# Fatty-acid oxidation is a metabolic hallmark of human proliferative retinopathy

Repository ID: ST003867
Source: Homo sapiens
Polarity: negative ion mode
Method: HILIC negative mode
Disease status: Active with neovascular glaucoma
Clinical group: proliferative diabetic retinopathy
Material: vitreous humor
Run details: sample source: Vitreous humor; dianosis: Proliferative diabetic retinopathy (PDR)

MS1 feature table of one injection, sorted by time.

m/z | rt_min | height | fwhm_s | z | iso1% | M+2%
257.070 | 2.80 | 4.3e5 | 6 | - | - | -
160.912 | 2.80 | 3.6e5 | 52 | - | - | -
175.051 | 2.80 | 2.2e5 | 3 | - | - | -
141.011 | 2.80 | 7.9e5 | 2 | - | - | -
243.030 | 2.80 | 1.3e5 | 3 | - | - | -
100.497 | 2.81 | 2.1e5 | 7 | - | - | -
314.128 | 2.81 | 1.4e5 | 5 | - | - | -
265.148 | 2.82 | 1.2e6 | 4 | 1 | 14 | -
497.313 | 2.82 | 2.0e5 | 6 | - | - | -
471.297 | 2.82 | 1.4e5 | 3 | - | - | -
510.296 | 2.83 | 1.4e5 | 5 | - | - | -
182.021 | 2.83 | 1.3e5 | 2 | - | - | -
141.004 | 2.83 | 1.3e5 | 3 | - | - | -
433.297 | 2.83 | 1.0e6 | 13 | - | - | -
76.970 | 2.83 | 4.3e5 | 3 | - | - | -
467.302 | 2.83 | 2.6e5 | 8 | - | - | -
170.044 | 2.83 | 1.9e5 | 3 | - | - | -
432.265 | 2.83 | 1.7e5 | 11 | - | - | -
435.276 | 2.83 | 1.7e5 | 6 | - | - | -
476.339 | 2.83 | 1.3e5 | 5 | - | - | -
100.934 | 2.83 | 6.6e5 | 22 | - | - | -
212.067 | 2.83 | 5.1e5 | 3 | - | - | -
141.006 | 2.83 | 2.3e5 | 3 | - | - | -
175.037 | 2.83 | 2.1e5 | 2 | - | - | -
448.260 | 2.83 | 1.7e5 | 1 | - | - | -
112.986 | 2.83 | 1.4e5 | 5 | - | - | -
489.323 | 2.83 | 1.3e5 | 3 | - | - | -
494.302 | 2.84 | 4.3e5 | 13 | 1 | 33 | -
508.317 | 2.84 | 3.2e5 | 10 | - | - | -
408.284 | 2.84 | 2.4e5 | 10 | - | - | -
176.984 | 2.84 | 5.3e5 | 20 | - | - | -
554.372 | 2.85 | 1.7e5 | 5 | - | - | -
406.250 | 2.85 | 1.5e5 | 7 | - | - | -
114.056 | 2.86 | 1.4e6 | 4 | 1 | 7 | -
468.286 | 2.86 | 3.5e5 | 11 | 1 | 26 | -
537.343 | 2.86 | 2.9e5 | 8 | - | - | -
214.079 | 2.86 | 2.5e5 | 4 | - | - | -
499.328 | 2.86 | 2.5e5 | 7 | - | - | -
482.302 | 2.86 | 2.2e5 | 6 | - | - | -
551.359 | 2.86 | 2.0e5 | 11 | - | - | -
235.018 | 2.86 | 1.8e5 | 3 | - | - | -
391.239 | 2.86 | 1.6e5 | 4 | - | - | -
581.371 | 2.86 | 1.6e5 | 6 | - | - | -
420.265 | 2.86 | 1.5e5 | 6 | - | - | -
304.170 | 2.86 | 1.4e5 | 2 | - | - | -
461.291 | 2.86 | 1.3e5 | 2 | - | - | -
141.011 | 2.86 | 1.3e6 | 4 | - | - | -
525.343 | 2.86 | 7.7e5 | 9 | 1 | 24 | -
141.009 | 2.86 | 5.5e5 | 3 | - | - | -
194.053 | 2.86 | 3.6e5 | 29 | - | - | -
174.059 | 2.86 | 2.9e5 | 15 | - | - | -
492.286 | 2.86 | 2.1e5 | 9 | 1 | 40 | -
289.072 | 2.86 | 2.0e5 | 4 | - | - | -
348.065 | 2.86 | 1.6e5 | 3 | - | - | -
617.350 | 2.86 | 1.6e5 | 2 | - | - | -
599.382 | 2.86 | 1.4e5 | 3 | - | - | -
261.127 | 2.86 | 1.4e5 | 4 | - | - | -
250.145 | 2.87 | 1.5e6 | 4 | 1 | 15 | -
299.117 | 2.87 | 7.7e5 | 18 | - | - | -
339.200 | 2.87 | 6.6e5 | 4 | 1 | 23 | -
196.059 | 2.87 | 6.3e5 | 7 | - | - | -
225.080 | 2.87 | 3.6e5 | 20 | - | - | -
267.091 | 2.87 | 2.5e5 | 17 | - | - | -
175.051 | 2.87 | 2.4e5 | 5 | - | - | -
481.318 | 2.87 | 2.2e5 | 7 | - | - | -
266.062 | 2.87 | 1.8e5 | 5 | - | - | -
486.315 | 2.87 | 1.6e5 | 2 | - | - | -
309.171 | 2.87 | 1.5e5 | 3 | - | - | -
235.112 | 2.87 | 2.0e5 | 4 | - | - | -
169.017 | 2.87 | 3.0e5 | 12 | - | - | -
317.021 | 2.87 | 2.9e5 | 8 | - | - | -
430.069 | 2.87 | 1.5e5 | 3 | - | - | -
212.086 | 2.88 | 4.9e5 | 24 | - | - | -
246.981 | 2.88 | 2.5e5 | 6 | - | - | -
127.051 | 2.89 | 2.2e5 | 4 | - | - | -
114.025 | 2.89 | 1.4e5 | 1 | - | - | -
407.188 | 2.89 | 1.4e5 | 3 | - | - | -
214.079 | 2.89 | 2.9e5 | 10 | - | - | -
209.073 | 2.89 | 1.8e5 | 18 | - | - | -
467.012 | 2.89 | 1.4e5 | 1 | - | - | -
109.004 | 2.89 | 1.3e5 | 6 | - | - | -
248.997 | 2.89 | 1.3e5 | 3 | - | - | -
325.185 | 2.90 | 1.1e6 | 4 | 1 | 20 | 11
253.075 | 2.90 | 4.2e5 | 15 | - | - | -
239.096 | 2.90 | 1.4e5 | 4 | - | - | -
297.147 | 2.90 | 4.2e5 | 3 | - | - | -
220.065 | 2.90 | 1.4e5 | 2 | - | - | -
178.087 | 2.90 | 2.5e5 | 31 | - | - | -
303.005 | 2.91 | 2.1e5 | 7 | - | - | -
148.044 | 2.91 | 1.4e6 | 1 | - | - | -
311.169 | 2.92 | 1.2e6 | 4 | 1 | 18 | -
399.024 | 2.92 | 1.9e5 | 1 | - | - | -
148.999 | 2.92 | 1.4e5 | 3 | - | - | -
141.005 | 2.93 | 2.8e5 | 7 | - | - | -
442.271 | 2.93 | 1.4e5 | 2 | - | - | -
201.026 | 2.93 | 2.0e5 | 4 | - | - | -
212.061 | 2.94 | 2.1e5 | 2 | - | - | -
617.349 | 2.94 | 1.7e5 | 3 | - | - | -
297.154 | 2.94 | 3.4e5 | 3 | - | - | -
137.036 | 2.94 | 1.3e5 | 4 | - | - | -
340.990 | 2.94 | 1.2e5 | 6 | - | - | -
331.000 | 2.94 | 2.1e5 | 4 | - | - | -
71.014 | 2.94 | 1.3e5 | 2 | - | - | -
328.985 | 2.95 | 2.0e5 | 5 | - | - | -
360.035 | 2.95 | 1.6e5 | 2 | - | - | -
635.360 | 2.95 | 1.4e5 | 2 | - | - | -
381.010 | 2.95 | 1.3e5 | 2 | - | - | -
476.056 | 2.95 | 3.6e5 | 5 | - | - | -
122.022 | 2.95 | 2.7e5 | 16 | - | - | -
506.302 | 2.95 | 1.5e5 | 1 | - | - | -
312.050 | 2.96 | 6.2e5 | 6 | - | - | -
360.116 | 2.96 | 2.1e5 | 4 | - | - | -
202.029 | 2.96 | 1.4e5 | 3 | - | - | -
171.028 | 2.97 | 1.7e5 | 1 | - | - | -
116.972 | 2.97 | 1.5e5 | 2 | - | - | -
202.052 | 2.97 | 2.0e5 | 3 | - | - | -
434.046 | 2.97 | 1.4e5 | 3 | - | - | -
100.040 | 2.97 | 1.4e5 | 1 | - | - | -
272.089 | 2.97 | 1.4e5 | 3 | - | - | -
232.043 | 2.98 | 2.2e5 | 4 | - | - | -
374.132 | 2.98 | 1.3e5 | 3 | - | - | -
394.054 | 2.98 | 5.6e5 | 6 | - | - | -
385.008 | 2.98 | 2.1e5 | 12 | - | - | -
82.003 | 2.98 | 1.5e5 | 4 | - | - | -
163.113 | 2.98 | 1.4e5 | 1 | - | - | -
558.061 | 2.99 | 1.7e5 | 2 | - | - | -
216.031 | 2.99 | 1.6e5 | 6 | - | - | -
339.050 | 2.99 | 1.8e5 | 3 | - | - | -
448.260 | 2.99 | 1.6e5 | 2 | - | - | -
305.041 | 3.00 | 2.3e5 | 4 | - | - | -
223.031 | 3.00 | 1.8e5 | 2 | - | - | -
231.050 | 3.00 | 4.7e5 | 5 | - | - | -
141.001 | 3.00 | 2.9e5 | 4 | - | - | -
83.011 | 3.00 | 1.8e5 | 3 | - | - | -
158.912 | 3.01 | 3.1e5 | 2 | - | - | -
140.999 | 3.01 | 2.4e5 | 2 | - | - | -
141.040 | 3.01 | 2.2e5 | 5 | - | - | -
195.025 | 3.01 | 3.9e5 | 20 | - | - | -
266.067 | 3.01 | 2.6e5 | 3 | - | - | -
303.005 | 3.01 | 2.1e5 | 1 | - | - | -
413.004 | 3.01 | 2.1e5 | 3 | - | - | -
432.265 | 3.02 | 1.6e5 | 4 | - | - | -
112.986 | 3.03 | 3.7e5 | 4 | - | - | -
289.072 | 3.03 | 1.6e5 | 2 | - | - | -
574.088 | 3.04 | 5.0e5 | 6 | 1 | 34 | -
239.129 | 3.04 | 1.9e5 | 3 | - | - | -
334.145 | 3.04 | 1.9e5 | 1 | - | - | -
376.144 | 3.04 | 1.9e5 | 2 | - | - | -
504.996 | 3.04 | 1.6e5 | 8 | - | - | -
147.045 | 3.04 | 7.5e5 | 6 | 1 | 15 | -
329.081 | 3.04 | 2.7e5 | 2 | - | - | -
717.046 | 3.05 | 1.4e5 | 2 | - | - | -
410.081 | 3.05 | 1.3e6 | 6 | - | - | -
232.059 | 3.05 | 3.6e5 | 2 | - | - | -
218.080 | 3.06 | 2.2e5 | 4 | - | - | -
275.101 | 3.06 | 2.1e5 | 3 | - | - | -
390.159 | 3.06 | 1.7e5 | 5 | - | - | -
492.084 | 3.07 | 9.7e5 | 6 | - | - | -
656.092 | 3.07 | 3.1e5 | 5 | - | - | -
411.085 | 3.07 | 3.1e5 | 3 | - | - | -
173.093 | 3.07 | 2.2e5 | 3 | - | - | -
76.970 | 3.07 | 2.2e5 | 1 | - | - | -
284.268 | 3.07 | 4.3e5 | 4 | - | - | -
253.021 | 3.07 | 2.1e5 | 2 | - | - | -
212.055 | 3.07 | 1.3e5 | 4 | - | - | -
365.268 | 3.08 | 2.8e5 | 4 | - | - | -
205.054 | 3.08 | 1.9e5 | 1 | - | - | -
177.047 | 3.08 | 2.7e5 | 2 | - | - | -
299.006 | 3.08 | 2.4e5 | 1 | - | - | -
739.003 | 3.08 | 2.4e5 | 2 | - | - | -
493.088 | 3.08 | 1.8e5 | 7 | - | - | -
141.031 | 3.09 | 3.2e5 | 2 | - | - | -
136.991 | 3.09 | 1.9e5 | 2 | - | - | -
141.041 | 3.09 | 2.8e5 | 3 | - | - | -
617.349 | 3.09 | 1.7e5 | 4 | - | - | -
252.047 | 3.10 | 8.2e5 | 7 | - | - | -
187.007 | 3.10 | 2.9e5 | 3 | - | - | -
281.249 | 3.10 | 1.6e5 | 2 | - | - | -
314.128 | 3.10 | 1.6e5 | 4 | - | - | -
135.031 | 3.10 | 1.9e5 | 3 | - | - | -
209.074 | 3.10 | 1.8e5 | 1 | - | - | -
744.068 | 3.10 | 1.7e5 | 2 | - | - | -
580.060 | 3.11 | 4.3e5 | 6 | - | - | -
417.056 | 3.11 | 1.9e5 | 2 | - | - | -
662.064 | 3.11 | 3.4e5 | 4 | - | - | -
224.057 | 3.12 | 4.7e5 | 3 | - | - | -
498.056 | 3.12 | 8.3e5 | 6 | 1 | 13 | -
172.992 | 3.12 | 6.5e5 | 3 | - | - | -
236.093 | 3.12 | 3.3e5 | 4 | - | - | -
374.043 | 3.12 | 2.2e5 | 2 | - | - | -
171.139 | 3.12 | 1.9e5 | 4 | - | - | -
493.318 | 3.12 | 1.7e5 | 3 | - | - | -
334.050 | 3.13 | 1.2e6 | 7 | - | - | -
416.053 | 3.13 | 1.1e6 | 7 | - | - | -
485.025 | 3.13 | 2.2e5 | 2 | - | - | -
132.067 | 3.13 | 2.1e5 | 4 | - | - | -
365.223 | 3.13 | 3.9e5 | 5 | - | - | -
174.059 | 3.13 | 2.8e5 | 2 | - | - | -
385.008 | 3.13 | 2.0e5 | 3 | - | - | -
337.236 | 3.14 | 4.0e5 | 4 | - | - | -
406.250 | 3.14 | 2.1e5 | 2 | - | - | -
467.302 | 3.14 | 2.6e5 | 7 | - | - | -
381.009 | 3.14 | 1.7e5 | 2 | - | - | -
177.047 | 3.16 | 2.4e5 | 2 | - | - | -
567.028 | 3.16 | 3.7e5 | 8 | - | - | -
317.021 | 3.16 | 2.2e5 | 3 | - | - | -
116.972 | 3.16 | 2.0e5 | 5 | - | - | -
278.154 | 3.16 | 1.9e5 | 11 | - | - | -
257.046 | 3.17 | 1.1e6 | 38 | - | - | -
359.032 | 3.17 | 1.1e6 | 35 | - | - | -
235.112 | 3.17 | 2.9e5 | 2 | - | - | -
277.028 | 3.18 | 1.2e6 | 61 | - | - | -
463.307 | 3.18 | 3.5e5 | 1 | - | - | -
481.318 | 3.18 | 2.1e5 | 3 | - | - | -
716.045 | 3.18 | 5.8e5 | 22 | - | - | -
619.022 | 3.18 | 5.4e5 | 26 | - | - | -
492.286 | 3.18 | 3.1e5 | 2 | - | - | -
82.003 | 3.18 | 2.5e5 | 4 | - | - | -
523.037 | 3.19 | 5.0e5 | 29 | 1 | 20 | -
649.032 | 3.19 | 3.1e5 | 4 | - | - | -
687.047 | 3.19 | 1.8e5 | 2 | - | - | -
499.328 | 3.20 | 2.3e5 | 3 | - | - | -
592.029 | 3.20 | 2.2e5 | 4 | - | - | -
305.042 | 3.20 | 3.1e5 | 1 | - | - | -
70.340 | 3.20 | 2.1e5 | 7 | - | - | -
212.085 | 3.21 | 4.1e5 | 2 | - | - | -
414.254 | 3.21 | 2.2e5 | 3 | - | - | -
227.202 | 3.21 | 2.0e5 | 3 | - | - | -
199.171 | 3.21 | 1.6e5 | 8 | - | - | -
141.000 | 3.21 | 3.3e5 | 1 | - | - | -
141.036 | 3.21 | 3.2e5 | 4 | - | - | -
141.033 | 3.21 | 2.7e5 | 3 | - | - | -
271.061 | 3.22 | 2.2e5 | 3 | - | - | -
173.987 | 3.22 | 2.1e5 | 4 | - | - | -
717.047 | 3.22 | 2.0e5 | 6 | - | - | -
141.071 | 3.22 | 4.7e5 | 19 | - | - | -
171.139 | 3.22 | 1.9e5 | 5 | - | - | -
413.004 | 3.22 | 1.7e5 | 8 | - | - | -
142.022 | 3.23 | 8.0e5 | 32 | - | - | -
553.037 | 3.23 | 4.9e5 | 25 | - | - | -
605.042 | 3.23 | 3.6e5 | 2 | - | - | -
701.027 | 3.23 | 3.4e5 | 3 | - | - | -
136.991 | 3.23 | 2.7e5 | 4 | - | - | -
467.011 | 3.23 | 2.0e5 | 2 | - | - | -
428.023 | 3.23 | 4.0e5 | 19 | - | - | -
649.032 | 3.23 | 3.2e5 | 6 | - | - | -
70.340 | 3.23 | 2.2e5 | 2 | - | - | -
246.981 | 3.24 | 2.1e5 | 2 | - | - | -
160.911 | 3.24 | 2.0e5 | 3 | - | - | -
535.328 | 3.24 | 1.8e5 | 1 | - | - | -
100.934 | 3.25 | 2.6e5 | 1 | - | - | -
591.026 | 3.25 | 1.1e6 | 32 | - | - | -
142.013 | 3.25 | 1.5e5 | 7 | - | - | -
537.016 | 3.26 | 7.5e5 | 26 | - | - | -
110.976 | 3.26 | 2.5e5 | 2 | - | - | -
390.255 | 3.26 | 2.2e5 | 1 | - | - | -
375.065 | 3.26 | 2.2e5 | 1 | - | - | -
293.062 | 3.26 | 2.1e5 | 3 | - | - | -
374.015 | 3.26 | 2.1e5 | 3 | - | - | -
70.340 | 3.26 | 2.0e5 | 2 | - | - | -
482.302 | 3.26 | 1.5e5 | 3 | - | - | -
441.034 | 3.26 | 7.7e5 | 34 | 1 | 11 | -
512.331 | 3.26 | 3.5e5 | 3 | - | - | -
449.092 | 3.26 | 2.3e5 | 2 | - | - | -
457.069 | 3.26 | 2.3e5 | 2 | - | - | -
285.086 | 3.27 | 9.4e5 | 5 | - | - | -
673.030 | 3.27 | 5.0e5 | 13 | - | - | -
492.285 | 3.27 | 2.3e5 | 2 | - | - | -
225.024 | 3.27 | 6.6e5 | 44 | - | - | -
581.371 | 3.28 | 1.7e5 | 8 | - | - | -
367.089 | 3.28 | 2.3e5 | 3 | - | - | -
691.388 | 3.28 | 2.0e5 | 5 | - | - | -
307.068 | 3.28 | 1.9e5 | 2 | - | - | -
204.086 | 3.29 | 4.0e5 | 2 | - | - | -
526.346 | 3.29 | 2.1e5 | 3 | - | - | -
82.003 | 3.29 | 2.3e5 | 3 | - | - | -
154.947 | 3.29 | 1.6e5 | 2 | - | - | -
339.050 | 3.29 | 2.3e5 | 5 | - | - | -
70.340 | 3.29 | 1.8e5 | 2 | - | - | -
197.043 | 3.30 | 9.9e5 | 7 | 1 | 9 | -
158.912 | 3.30 | 2.1e5 | 7 | - | - | -
165.042 | 3.30 | 1.2e6 | 5 | - | - | -
492.990 | 3.30 | 4.2e5 | 13 | - | - | -
510.025 | 3.30 | 3.4e5 | 5 | - | - | -
144.024 | 3.30 | 2.9e5 | 2 | - | - | -
385.008 | 3.30 | 2.3e5 | 3 | - | - | -
493.318 | 3.30 | 1.9e5 | 4 | - | - | -
435.276 | 3.31 | 2.1e5 | 2 | - | - | -
70.340 | 3.32 | 2.1e5 | 3 | - | - | -
246.981 | 3.32 | 1.7e5 | 4 | - | - | -
463.307 | 3.32 | 3.0e5 | 2 | - | - | -
331.000 | 3.32 | 2.1e5 | 2 | - | - | -
144.012 | 3.32 | 2.6e5 | 4 | - | - | -
475.307 | 3.33 | 1.7e5 | 2 | - | - | -
180.034 | 3.34 | 2.3e5 | 3 | - | - | -
158.912 | 3.34 | 1.9e5 | 7 | - | - | -
142.012 | 3.34 | 1.8e5 | 2 | - | - | -
489.284 | 3.34 | 1.7e5 | 2 | - | - | -
214.079 | 3.35 | 2.3e5 | 2 | - | - | -
195.051 | 3.36 | 3.1e5 | 3 | - | - | -
317.021 | 3.36 | 2.2e5 | 3 | - | - | -
140.963 | 3.36 | 5.2e5 | 52 | - | - | -
605.041 | 3.36 | 2.7e5 | 9 | - | - | -
599.381 | 3.36 | 1.8e5 | 3 | - | - | -
267.090 | 3.36 | 1.7e5 | 4 | - | - | -
512.331 | 3.37 | 3.7e5 | 6 | - | - | -
413.004 | 3.37 | 1.9e5 | 3 | - | - | -
455.014 | 3.37 | 1.1e6 | 26 | - | - | -
346.019 | 3.38 | 4.9e5 | 17 | - | - | -
656.998 | 3.38 | 4.8e5 | 24 | - | - | -
216.031 | 3.38 | 4.7e5 | 7 | - | - | -
731.036 | 3.38 | 3.8e5 | 8 | - | - | -
176.984 | 3.38 | 2.6e5 | 2 | - | - | -
373.011 | 3.38 | 1.6e6 | 51 | - | - | -
307.028 | 3.38 | 1.1e6 | 30 | - | - | -
209.004 | 3.39 | 1.2e6 | 56 | - | - | -
739.003 | 3.39 | 3.4e5 | 5 | - | - | -
70.340 | 3.39 | 2.3e5 | 6 | - | - | -
635.043 | 3.39 | 3.4e5 | 6 | - | - | -
292.011 | 3.40 | 1.9e5 | 3 | - | - | -
214.079 | 3.40 | 2.1e5 | 4 | - | - | -
687.048 | 3.40 | 1.7e5 | 3 | - | - | -
141.025 | 3.40 | 1.5e6 | 2 | - | - | -
141.027 | 3.40 | 7.5e5 | 8 | - | - | -
246.981 | 3.40 | 1.6e5 | 4 | - | - | -
574.995 | 3.41 | 5.5e5 | 29 | - | - | -
134.028 | 3.41 | 3.5e5 | 7 | - | - | -
387.052 | 3.41 | 2.2e5 | 3 | - | - | -
116.072 | 3.42 | 5.3e5 | 35 | - | - | -
213.074 | 3.43 | 3.0e5 | 1 | - | - | -
508.317 | 3.43 | 2.3e5 | 1 | - | - | -
143.024 | 3.43 | 3.7e5 | 30 | - | - | -
131.083 | 3.43 | 2.7e5 | 4 | - | - | -
76.970 | 3.44 | 1.8e5 | 3 | - | - | -
201.026 | 3.45 | 2.4e5 | 4 | - | - | -
226.027 | 3.45 | 1.6e5 | 2 | - | - | -
414.254 | 3.45 | 1.5e5 | 4 | - | - | -
212.086 | 3.46 | 3.3e5 | 3 | - | - | -
140.999 | 3.46 | 3.0e5 | 3 | - | - | -
141.031 | 3.46 | 2.9e5 | 2 | - | - | -
256.091 | 3.46 | 2.0e5 | 1 | - | - | -
139.979 | 3.46 | 3.3e5 | 4 | - | - | -
305.042 | 3.46 | 3.1e5 | 3 | - | - | -
174.089 | 3.46 | 2.9e5 | 4 | - | - | -
209.073 | 3.46 | 1.8e5 | 2 | - | - | -
246.981 | 3.46 | 1.7e5 | 1 | - | - | -
214.082 | 3.48 | 2.6e5 | 2 | - | - | -
249.047 | 3.49 | 1.1e6 | 6 | - | - | -
213.049 | 3.49 | 5.8e5 | 6 | - | - | -
229.069 | 3.49 | 3.1e5 | 2 | - | - | -
659.064 | 3.49 | 2.3e5 | 2 | - | - | -
212.089 | 3.49 | 1.8e5 | 3 | - | - | -
331.050 | 3.49 | 1.2e6 | 7 | - | - | -
495.056 | 3.49 | 6.9e5 | 6 | 1 | 12 | -
477.119 | 3.49 | 3.8e5 | 4 | - | - | -
186.038 | 3.49 | 1.7e5 | 3 | - | - | -
719.087 | 3.50 | 5.0e5 | 6 | - | - | -
414.057 | 3.50 | 2.2e5 | 2 | - | - | -
128.035 | 3.50 | 1.1e6 | 6 | - | - | -
641.128 | 3.50 | 2.1e5 | 2 | - | - | -
167.044 | 3.50 | 1.1e6 | 6 | - | - | -
637.083 | 3.50 | 1.1e6 | 7 | 1 | 25 | -
446.064 | 3.50 | 6.7e5 | 5 | - | - | -
577.060 | 3.50 | 4.0e5 | 6 | - | - | -
212.064 | 3.50 | 3.4e5 | 8 | - | - | -
559.124 | 3.50 | 3.2e5 | 3 | - | - | -
101.072 | 3.50 | 2.7e5 | 3 | - | - | -
377.055 | 3.50 | 2.2e5 | 2 | - | - | -
595.023 | 3.50 | 1.7e5 | 2 | - | - | -
313.113 | 3.51 | 1.3e6 | 5 | 1 | 17 | -
286.102 | 3.51 | 7.4e5 | 5 | 1 | 12 | -
474.078 | 3.51 | 4.3e5 | 5 | - | - | -
82.003 | 3.51 | 2.1e5 | 3 | - | - | -
413.053 | 3.51 | 1.1e6 | 6 | - | - | -
74.025 | 3.51 | 5.3e5 | 6 | - | - | -
146.059 | 3.51 | 4.8e5 | 6 | - | - | -
395.117 | 3.51 | 4.6e5 | 4 | - | - | -
109.041 | 3.51 | 3.8e5 | 4 | - | - | -
537.343 | 3.51 | 3.7e5 | 10 | - | - | -
228.062 | 3.51 | 2.6e5 | 5 | - | - | -
610.072 | 3.51 | 2.4e5 | 3 | - | - | -
481.317 | 3.51 | 2.1e5 | 4 | - | - | -
259.091 | 3.51 | 2.1e5 | 3 | - | - | -
416.270 | 3.51 | 1.9e5 | 4 | - | - | -
364.060 | 3.52 | 6.4e5 | 6 | - | - | -
158.912 | 3.52 | 2.6e5 | 2 | - | - | -
188.986 | 3.52 | 2.5e5 | 3 | - | - | -
368.105 | 3.52 | 1.8e5 | 1 | - | - | -
528.066 | 3.52 | 3.1e5 | 5 | - | - | -
617.350 | 3.52 | 3.0e5 | 2 | - | - | -
119.054 | 3.53 | 4.9e5 | 5 | - | - | -
493.318 | 3.53 | 1.5e5 | 2 | - | - | -
125.036 | 3.53 | 1.9e5 | 4 | - | - | -
391.238 | 3.54 | 1.5e5 | 5 | - | - | -
282.057 | 3.54 | 8.0e5 | 7 | - | - | -
195.025 | 3.54 | 4.1e5 | 22 | - | - | -
230.039 | 3.54 | 3.1e5 | 3 | - | - | -
200.062 | 3.54 | 2.3e5 | 10 | - | - | -
317.021 | 3.54 | 2.2e5 | 3 | - | - | -
595.023 | 3.54 | 2.1e5 | 2 | - | - | -
